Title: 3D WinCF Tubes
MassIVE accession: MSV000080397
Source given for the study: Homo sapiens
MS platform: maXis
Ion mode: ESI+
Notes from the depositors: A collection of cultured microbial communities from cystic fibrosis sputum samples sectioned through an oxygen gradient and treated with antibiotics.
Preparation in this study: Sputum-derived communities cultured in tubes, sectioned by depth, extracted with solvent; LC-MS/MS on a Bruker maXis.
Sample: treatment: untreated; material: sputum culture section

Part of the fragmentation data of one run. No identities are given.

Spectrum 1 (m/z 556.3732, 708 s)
87.0377 <54>
110.0636 <36>
117.0537 <38>
133.0852 <50>
141.1702 <33>
160.0087 <47>
177.1056 <48>
197.1504 <36>
201.0720 <46>
203.1228 <100>
205.1033 <44>
216.9261 <50>
217.9242 <39>
218.9116 <36>
223.0902 <40>
226.9549 <41>
232.7991 <34>
235.9001 <35>
260.1663 <40>
282.2804 <38>
282.3071 <45>
304.9803 <44>
315.2761 <35>
327.1881 <78>
355.1616 <40>
371.2424 <38>
421.2279 <34>
473.3397 <36>
489.2091 <38>
499.3700 <46>
509.4095 <67>
519.0217 <34>
536.3145 <41>
553.3014 <35>
554.4282 <53>
554.5600 <36>

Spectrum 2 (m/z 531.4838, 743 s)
90.9804 <8>
120.9851 <9>
131.0979 <11>
133.9792 <10>
135.0005 <13>
151.0957 <12>
156.0944 <8>
161.0560 <11>
185.1540 <10>
193.0789 <9>
199.0636 <10>
211.1105 <8>
228.9591 <9>
233.1320 <13>
242.2086 <11>
250.1693 <12>
252.1541 <9>
261.0672 <10>
267.1747 <9>
276.2961 <10>
289.1713 <10>
293.1162 <8>
295.1618 <8>
295.2130 <9>
313.1781 <9>
320.3641 <8>
329.1842 <12>
369.9706 <10>
371.2450 <9>
388.1721 <9>
399.1130 <10>
450.3593 <9>
513.5138 <9>
514.4873 <11>
529.3530 <11>
531.4833 <100>

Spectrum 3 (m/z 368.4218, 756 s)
80.9465 <11>
120.0814 <16>
123.1153 <12>
125.0529 <9>
179.1041 <12>
184.8860 <16>
209.0787 <10>
213.1165 <10>
214.0811 <11>
214.1160 <12>
231.0964 <7>
238.1024 <10>
253.0446 <9>
255.1392 <17>
272.1707 <8>
281.2445 <9>
283.1045 <10>
293.2586 <7>
324.3248 <28>
332.7713 <9>
333.8311 <12>
368.4231 <100>

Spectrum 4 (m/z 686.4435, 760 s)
117.0897 <7>
131.0296 <18>
141.1577 <6>
144.9955 <6>
151.0099 <7>
151.1052 <7>
157.1416 <9>
177.1117 <6>
205.1052 <13>
215.1617 <6>
264.2661 <7>
298.2433 <9>
319.2687 <8>
336.3604 <8>
341.1314 <7>
341.3371 <6>
367.9806 <6>
375.1848 <6>
416.1048 <9>
486.4889 <6>
504.9628 <7>
560.5012 <100>
560.5647 <15>
560.6034 <8>
561.5027 <39>
561.5923 <8>
562.5090 <9>
610.4023 <7>
619.5289 <17>
620.5817 <8>
621.5181 <6>
632.5741 <7>
633.5244 <8>
667.5077 <6>
669.5225 <6>
683.4906 <7>

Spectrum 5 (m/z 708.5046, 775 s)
80.9442 <13>
104.0060 <16>
107.9618 <14>
121.0629 <15>
131.0331 <14>
158.9600 <14>
175.1424 <12>
177.1238 <13>
184.0704 <38>
185.0723 <24>
215.9950 <14>
217.0774 <12>
282.9756 <15>
340.9053 <14>
344.3089 <14>
425.3130 <12>
495.2640 <38>
496.2585 <36>
510.5678 <18>
518.5393 <15>
551.3212 <67>
551.3936 <14>
551.4356 <26>
552.3318 <44>
553.3091 <12>
560.5009 <13>
583.4681 <12>
607.3839 <100>
607.4599 <13>
608.3871 <42>
608.5138 <14>
609.3846 <21>
663.4466 <69>
664.4535 <35>
665.4551 <17>
704.6731 <13>

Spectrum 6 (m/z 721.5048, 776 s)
87.0427 <12>
96.9163 <13>
128.1509 <11>
134.0872 <14>
155.0083 <13>
158.9761 <15>
173.1341 <15>
184.0688 <16>
221.9474 <13>
235.1973 <12>
261.1641 <18>
277.1556 <14>
283.0846 <14>
284.7124 <10>
288.9614 <11>
382.2567 <12>
515.3302 <12>
540.4125 <10>
560.4811 <11>
577.5103 <30>
577.5558 <14>
578.5250 <12>
605.5432 <22>
605.6050 <11>
606.5503 <17>
609.1064 <11>
627.5343 <15>
659.6165 <13>
663.4308 <10>
664.4644 <14>
685.4326 <100>
686.4162 <11>
686.4565 <23>
718.8080 <11>
719.5659 <21>
721.5016 <15>

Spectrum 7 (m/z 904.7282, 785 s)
87.0422 <42>
113.0762 <20>
114.1357 <15>
124.0838 <14>
157.1267 <14>
205.1052 <13>
206.1371 <13>
237.1556 <12>
241.1383 <13>
242.1115 <11>
242.2833 <100>
243.1207 <13>
243.2857 <33>
243.9417 <12>
245.2910 <14>
246.1511 <15>
246.2322 <15>
247.1640 <12>
251.9455 <14>
283.3121 <18>
349.2570 <11>
551.3315 <13>
577.5103 <15>
600.9991 <12>
606.4796 <14>
607.3890 <18>
633.5045 <12>
663.4518 <20>
664.4523 <11>
685.4500 <16>
724.2636 <12>
780.5613 <12>
784.5706 <13>
814.7855 <12>
837.6875 <15>
850.7088 <12>

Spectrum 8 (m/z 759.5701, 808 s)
80.9538 <7>
95.0816 <9>
133.9010 <9>
184.0708 <100>
207.0060 <9>
214.9171 <6>
328.1968 <6>
335.1552 <5>
335.8980 <6>
350.8866 <8>
353.8795 <6>
354.7851 <6>
364.8570 <6>
387.0724 <6>
406.8228 <8>
407.2279 <7>
414.7278 <5>
430.2133 <8>
472.8493 <6>
474.8269 <8>
533.8021 <6>
552.7199 <5>
560.8396 <9>
566.7730 <6>
576.5022 <6>
587.3834 <6>
588.7717 <8>
604.6606 <5>
617.5434 <6>
617.6248 <8>
642.3322 <6>
646.2883 <8>
650.7128 <6>
664.6971 <6>
684.5602 <6>
696.5157 <8>

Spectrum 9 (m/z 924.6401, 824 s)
147.8777 <3>
176.0606 <4>
632.0553 <4>
746.7298 <3>
756.3049 <4>
780.7733 <4>
785.4017 <3>
793.6016 <3>
821.7472 <4>
831.8132 <3>
854.9283 <3>
922.0076 <100>
922.1216 <3>
922.1787 <3>
923.0120 <19>
